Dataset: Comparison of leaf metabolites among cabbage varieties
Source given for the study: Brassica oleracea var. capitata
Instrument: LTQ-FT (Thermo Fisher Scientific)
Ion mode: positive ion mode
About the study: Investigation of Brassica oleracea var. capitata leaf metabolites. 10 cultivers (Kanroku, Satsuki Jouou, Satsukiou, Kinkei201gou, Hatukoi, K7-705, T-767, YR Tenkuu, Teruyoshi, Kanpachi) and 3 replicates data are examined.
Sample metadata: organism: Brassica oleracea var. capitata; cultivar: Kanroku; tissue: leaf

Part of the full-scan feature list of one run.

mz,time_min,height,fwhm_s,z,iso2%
493.116,17.66,1.1e4,8,-,-
290.148,17.69,2.6e4,9,-,-
374.145,17.69,2.2e4,5,-,-
290.144,17.69,1.9e4,8,-,-
876.259,17.71,2.6e4,11,-,-
399.165,17.71,2.3e4,8,-,-
551.852,17.71,1.7e4,53,-,-
810.436,17.71,1.4e4,66,-,-
434.202,17.74,2.7e4,8,-,-
249.206,17.74,1.4e4,16,-,-
236.187,17.74,7.0e3,23,-,-
811.906,17.77,1.5e4,8,-,-
611.263,17.77,6.7e3,41,-,-
239.212,17.77,6.3e3,36,-,-
1140.654,17.80,1.2e4,52,-,-
294.263,17.80,1.0e4,18,-,-
344.227,17.83,2.2e4,10,-,-
378.017,17.83,7.7e3,37,-,-
469.353,17.87,4.2e4,43,-,-
812.417,17.87,1.3e4,64,-,-
610.296,17.87,1.3e4,12,-,-
834.406,17.87,7.6e3,12,-,-
195.088,17.87,7.6e3,50,-,-
531.170,17.90,1.7e4,11,-,-
295.129,17.90,1.3e4,7,-,-
607.264,17.90,9.3e3,49,-,-
266.228,17.90,6.4e3,125,-,-
381.035,17.93,2.5e4,10,-,-
453.143,17.93,1.6e4,9,-,-
810.938,17.93,1.3e4,88,-,-
640.287,17.93,8.2e3,24,-,-
541.280,17.96,1.5e4,32,-,-
1121.731,17.96,1.0e4,34,-,-
142.097,17.96,7.0e3,7,-,-
610.274,17.99,1.6e4,28,-,-
224.012,17.99,7.9e3,20,-,-
224.186,18.05,1.8e4,47,-,-
198.185,18.05,1.2e4,12,-,-
1146.753,18.10,2.8e4,28,-,-
641.270,18.10,1.2e4,65,-,-
143.118,18.10,6.4e3,17,-,-
406.164,18.13,2.7e4,10,-,-
142.097,18.13,9.2e3,25,-,-
470.357,18.16,1.8e4,33,-,-
818.396,18.16,1.0e4,16,-,-
811.440,18.16,8.4e3,71,-,-
551.853,18.19,1.5e4,32,-,-
344.134,18.19,1.3e4,7,-,-
386.041,18.21,1.7e4,9,-,-
812.422,18.24,1.0e4,9,-,-
612.291,18.24,8.9e3,17,-,-
355.100,18.27,4.3e4,10,-,-
356.133,18.27,2.1e4,10,-,-
495.114,18.27,1.2e4,29,-,-
339.114,18.31,9.6e3,7,-,-
339.100,18.34,4.7e4,10,1,-
694.234,18.34,1.9e4,7,-,-
947.381,18.34,1.7e4,10,-,-
1102.622,18.34,9.2e3,57,-,-
979.464,18.34,8.8e3,6,-,-
406.153,18.34,7.4e3,11,-,-
318.142,18.41,1.8e4,6,-,-
249.206,18.41,1.6e4,26,-,-
493.116,18.41,1.1e4,32,-,-
435.235,18.46,4.8e4,7,-,-
373.111,18.46,2.7e4,12,-,-
1139.650,18.46,1.5e4,66,-,-
309.997,18.46,1.1e4,25,-,-
324.207,18.46,1.1e4,18,-,-
876.259,18.49,4.2e4,8,-,-
294.264,18.49,1.3e4,43,-,-
609.234,18.49,7.2e3,85,-,-
469.353,18.55,3.5e4,13,-,-
373.103,18.55,1.1e4,9,-,-
387.128,18.58,2.0e4,8,-,-
382.029,18.58,2.0e4,58,-,-
316.211,18.58,1.3e4,8,-,-
400.124,18.60,4.6e4,5,-,-
142.097,18.60,1.1e4,19,-,-
472.202,18.63,3.3e4,7,-,-
991.203,18.69,4.0e4,8,1,-
574.024,18.69,1.7e4,11,-,-
877.146,18.69,1.5e4,10,-,-
974.117,18.69,1.3e4,8,-,-
198.185,18.69,1.2e4,32,-,-
1087.352,18.72,5.3e4,11,1,-
399.131,18.72,2.2e4,11,1,40
1049.450,18.72,2.0e4,13,2,-
549.042,18.72,1.5e4,11,-,-
479.064,18.72,1.3e4,11,-,-
479.086,18.72,7.2e3,10,-,-
223.487,18.76,9.9e3,15,-,-
207.159,18.76,8.0e3,10,-,-
387.127,18.85,3.2e4,11,-,-
308.000,18.85,1.4e4,69,-,-
199.029,18.85,9.1e3,23,-,-
812.420,18.88,1.2e4,27,-,-
375.128,18.91,1.8e4,8,-,-
369.115,18.91,1.7e4,15,-,-
249.206,18.91,1.6e4,27,-,-
